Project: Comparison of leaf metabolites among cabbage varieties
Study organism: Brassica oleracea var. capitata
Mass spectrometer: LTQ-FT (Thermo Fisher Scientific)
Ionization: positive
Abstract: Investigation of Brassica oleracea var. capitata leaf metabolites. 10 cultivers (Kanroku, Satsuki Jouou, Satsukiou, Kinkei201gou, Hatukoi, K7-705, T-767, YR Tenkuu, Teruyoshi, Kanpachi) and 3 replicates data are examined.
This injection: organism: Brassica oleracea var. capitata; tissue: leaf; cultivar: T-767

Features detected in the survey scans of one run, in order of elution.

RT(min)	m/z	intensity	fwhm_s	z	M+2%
42.88	727.348	6.9e3	13	-	-
42.91	266.232	3.1e4	9	-	-
42.91	464.130	1.1e4	21	-	-
42.91	143.118	9.5e3	23	-	-
42.95	726.390	9.9e3	13	-	-
42.98	308.000	2.4e4	12	-	-
42.98	718.582	1.2e4	96	-	-
42.98	1140.581	9.9e3	14	-	-
43.01	309.997	2.1e4	10	-	-
43.01	611.262	7.5e3	48	-	-
43.04	339.345	2.1e4	15	-	-
43.04	730.437	1.6e4	10	-	-
43.04	812.416	1.1e4	12	-	-
43.04	391.284	8.6e3	19	-	-
43.04	1219.778	6.6e3	8	-	-
43.04	378.017	4.1e3	17	-	-
43.11	610.273	2.5e4	71	-	-
43.11	814.532	7.9e3	12	-	-
43.11	540.621	7.5e3	23	-	-
43.14	470.357	2.0e4	119	-	-
43.17	266.232	3.2e4	15	-	-
43.17	309.997	2.0e4	8	-	-
43.17	1139.567	7.8e3	15	-	-
43.20	810.955	8.4e3	71	-	-
43.23	327.271	2.1e4	25	-	-
43.23	539.616	1.1e4	25	-	-
43.23	223.573	9.3e3	11	-	-
43.23	541.274	8.3e3	19	-	-
43.23	198.185	7.4e3	13	-	-
43.23	376.021	7.0e3	17	-	-
43.27	539.632	1.3e4	15	-	-
43.27	726.376	1.2e4	17	-	-
43.30	308.000	2.2e4	15	-	-
43.30	377.047	1.5e4	44	-	-
43.33	381.035	3.5e4	27	-	-
43.33	1120.646	1.1e4	11	-	-
43.33	469.347	5.7e3	11	-	-
43.39	1101.765	8.5e3	48	-	-
43.42	551.351	3.4e4	63	-	-
43.42	818.413	1.9e4	13	-	-
43.42	253.086	1.1e4	33	-	-
43.42	391.284	9.9e3	21	-	-
43.46	812.419	1.2e4	31	-	-
43.52	266.232	3.0e4	23	-	-
43.52	308.000	2.4e4	17	-	-
43.52	249.206	1.5e4	29	-	-
43.55	327.271	1.9e4	15	-	-
43.55	810.938	1.3e4	32	-	-
43.59	612.289	1.1e4	64	-	-
43.59	1142.654	8.1e3	13	-	-
43.62	463.130	2.6e4	101	-	-
43.62	345.282	2.0e4	23	-	-
43.62	380.040	1.6e4	10	-	-
43.62	556.172	1.3e4	44	-	-
43.62	1121.730	1.1e4	63	-	-
43.62	389.112	1.1e4	36	-	-
43.65	844.505	1.3e4	10	-	-
43.65	1125.605	1.2e4	108	-	-
43.65	223.578	1.0e4	19	-	-
43.65	810.453	8.6e3	36	-	-
43.65	811.880	7.5e3	19	-	-
43.68	308.000	2.9e4	19	-	-
43.68	309.997	2.2e4	32	-	-
43.68	223.581	8.4e3	13	-	-
43.68	381.027	5.8e3	15	-	-
43.71	381.035	3.6e4	25	-	-
43.71	1018.594	2.6e4	8	-	-
43.71	249.206	1.8e4	13	-	-
43.74	1104.704	1.3e4	23	-	-
43.74	540.604	1.2e4	21	-	-
43.78	981.973	1.3e4	38	-	-
43.81	341.250	1.3e4	13	-	-
43.81	379.045	9.4e3	29	-	-
43.81	551.330	8.6e3	55	-	-
43.90	382.029	2.6e4	13	-	-
43.90	327.271	1.7e4	21	-	-
43.94	143.118	7.3e3	51	-	-
43.97	480.157	1.9e4	57	-	-
43.97	1495.764	1.7e4	225	-	-
44.00	464.129	9.7e3	36	-	-
44.03	311.994	9.2e3	32	-	-
44.03	554.158	4.3e3	8	-	-
44.06	540.630	6.1e3	21	-	-
44.09	382.029	2.5e4	10	-	-
44.09	309.997	2.5e4	46	-	-
44.09	327.271	2.3e4	11	-	-
44.09	376.021	1.0e4	11	-	-
44.09	378.017	9.7e3	63	-	-
44.13	266.232	3.2e4	53	-	-
44.13	223.576	1.0e4	27	-	-
44.16	629.193	1.2e4	23	-	-
44.19	1104.705	9.7e3	47	-	-
44.19	1125.728	6.0e3	21	-	-
44.25	382.029	2.5e4	17	-	-
44.25	540.927	1.2e4	29	-	-
44.25	235.185	9.1e3	34	-	-
44.28	249.206	1.9e4	51	-	-
44.28	812.418	1.3e4	23	-	-
44.28	345.281	1.3e4	17	-	-
44.28	1139.571	1.0e4	40	-	-
